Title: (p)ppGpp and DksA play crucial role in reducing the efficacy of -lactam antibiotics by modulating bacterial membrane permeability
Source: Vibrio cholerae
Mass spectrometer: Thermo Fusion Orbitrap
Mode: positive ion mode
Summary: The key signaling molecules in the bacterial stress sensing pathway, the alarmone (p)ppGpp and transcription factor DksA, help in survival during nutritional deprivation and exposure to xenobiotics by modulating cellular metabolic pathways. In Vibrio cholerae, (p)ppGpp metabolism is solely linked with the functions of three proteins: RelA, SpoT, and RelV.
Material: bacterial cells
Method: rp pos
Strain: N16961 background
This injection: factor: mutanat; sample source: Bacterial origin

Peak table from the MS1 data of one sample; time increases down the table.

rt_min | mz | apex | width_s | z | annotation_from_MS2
0.25 | 165.091 | 4.1e4 | 23 | - |
0.28 | 148.976 | 3.6e4 | 12 | - |
0.52 | 120.981 | 4.1e4 | 23 | - |
0.55 | 119.019 | 6.5e5 | 7 | 1 |
0.55 | 105.003 | 5.4e5 | 7 | 1 |
0.55 | 84.960 | 3.7e5 | 7 | - |
0.55 | 102.970 | 3.3e5 | 7 | - |
0.55 | 86.993 | 3.2e5 | 7 | - |
0.55 | 132.150 | 2.2e5 | 7 | - | C6H18N3+
0.55 | 132.998 | 2.2e5 | 7 | - |
0.55 | 101.009 | 2.2e5 | 7 | - |
0.55 | 133.035 | 1.7e5 | 7 | - |
0.55 | 148.976 | 1.6e5 | 7 | - |
0.55 | 116.986 | 1.5e5 | 7 | - |
0.55 | 285.191 | 1.4e5 | 5 | - |
0.55 | 147.014 | 1.3e5 | 7 | - |
0.55 | 130.965 | 7.5e4 | 7 | - |
0.55 | 134.997 | 5.5e4 | 7 | - |
0.55 | 145.035 | 5.4e4 | 5 | - |
0.55 | 137.030 | 5.2e4 | 7 | - |
0.55 | 162.991 | 3.6e4 | 5 | - |
0.57 | 72.081 | 5.6e5 | 7 | - |
0.57 | 89.108 | 4.9e5 | 7 | - | C4H12N2 [M+H]+
0.57 | 147.113 | 1.7e5 | 5 | - |
0.63 | 216.923 | 2.1e6 | 5 | - |
0.63 | 239.198 | 1.4e6 | 7 | 1 |
0.63 | 90.977 | 1.1e6 | 7 | - |
0.63 | 158.964 | 8.7e5 | 7 | - |
0.63 | 297.240 | 3.6e5 | 11 | 1 |
0.63 | 467.102 | 2.9e5 | 7 | 1 |
0.63 | 283.224 | 1.9e5 | 11 | 1 | C15H32NaO3+
0.63 | 155.068 | 1.4e5 | 7 | - |
0.63 | 393.083 | 1.4e5 | 7 | - |
0.63 | 136.073 | 1.2e5 | 9 | - |
0.63 | 309.204 | 9.8e4 | 11 | - |
0.63 | 161.094 | 7.4e4 | 7 | - |
0.63 | 255.157 | 7.2e4 | 11 | - |
0.63 | 141.089 | 6.2e4 | 7 | - |
0.63 | 175.109 | 4.4e4 | 7 | - |
0.63 | 301.141 | 3.8e4 | 9 | - |
0.66 | 80.948 | 1.4e6 | 5 | - |
0.66 | 164.930 | 9.4e4 | 9 | - |
0.66 | 255.172 | 7.2e4 | 5 | - |
0.66 | 313.214 | 4.6e4 | 5 | - |
0.69 | 142.948 | 7.6e4 | 9 | - |
0.72 | 399.145 | 1.9e5 | 5 | - | S-adenosyl-L-methionine, C15H22N6O5S [M+H]+
0.72 | 188.176 | 7.2e4 | 7 | - |
0.72 | 147.076 | 6.1e4 | 5 | - |
0.72 | 90.055 | 3.5e4 | 5 | - |
0.75 | 148.061 | 6.0e6 | 7 | 1 | C5H9NO4 [M+H]+
0.75 | 170.043 | 9.1e5 | 7 | - |
0.75 | 130.050 | 7.0e5 | 7 | - |
0.75 | 98.984 | 2.0e5 | 9 | - |
0.75 | 102.055 | 1.4e5 | 5 | - | C4H8NO2+
0.75 | 84.045 | 1.1e5 | 5 | - |
0.75 | 337.041 | 3.9e4 | 7 | - |
0.78 | 112.051 | 8.8e5 | 5 | - |
0.78 | 292.114 | 1.6e5 | 5 | - |
0.81 | 235.093 | 5.1e5 | 7 | - |
0.81 | 490.177 | 2.5e5 | 7 | - |
0.81 | 217.082 | 2.3e5 | 5 | - | C8H13N2O5+
0.81 | 608.089 | 2.0e5 | 11 | - |
0.81 | 175.071 | 1.9e5 | 5 | - |
0.81 | 117.102 | 1.5e5 | 7 | - |
0.81 | 100.076 | 6.3e4 | 9 | - |
0.81 | 257.074 | 3.9e4 | 7 | - |
0.84 | 131.118 | 1.3e6 | 7 | 1 | N-acetylputrescine, C6H14N2O [M+H]+
0.84 | 365.106 | 1.2e6 | 9 | 1 |
0.84 | 116.071 | 4.7e5 | 5 | - |
0.84 | 162.076 | 3.8e5 | 7 | 1 | C6H12NO4+
0.84 | 325.043 | 2.2e5 | 5 | - |
0.84 | 360.150 | 1.8e5 | 7 | 1 |
0.84 | 203.103 | 1.5e5 | 5 | - |
0.84 | 189.123 | 1.3e5 | 5 | - |
0.84 | 306.130 | 1.2e5 | 5 | 1 |
0.84 | 381.079 | 1.1e5 | 9 | - |
0.84 | 462.220 | 9.8e4 | 5 | - |
0.84 | 233.113 | 6.7e4 | 5 | - |
0.84 | 268.085 | 4.2e4 | 9 | - |
0.84 | 144.066 | 4.2e4 | 7 | - |
0.84 | 127.039 | 3.8e4 | 7 | - |
0.87 | 247.129 | 3.4e5 | 5 | 1 |
0.87 | 249.108 | 1.0e5 | 7 | - |
0.87 | 231.613 | 1.0e5 | 7 | - |
0.87 | 219.098 | 3.7e4 | 7 | - |
0.96 | 157.011 | 4.8e4 | 9 | - |
1.02 | 347.025 | 3.9e4 | 18 | - |
1.05 | 157.035 | 1.6e5 | 9 | - | C4H13O2S2+
1.05 | 219.098 | 3.4e4 | 7 | - |
1.08 | 79.021 | 2.5e6 | 11 | 1 |
1.08 | 101.003 | 4.2e5 | 11 | 1 |
1.08 | 277.103 | 1.4e5 | 18 | 1 |
1.08 | 231.613 | 9.4e4 | 11 | 2 |
1.08 | 462.220 | 7.7e4 | 9 | 1 |
1.08 | 179.017 | 5.6e4 | 9 | - |
1.08 | 162.974 | 3.4e4 | 11 | - |
1.11 | 247.129 | 3.7e5 | 9 | 1 |
1.14 | 118.086 | 8.2e5 | 9 | 1 |
1.14 | 72.081 | 1.9e5 | 9 | - |
1.14 | 136.062 | 1.4e5 | 9 | - | C5H6N5+
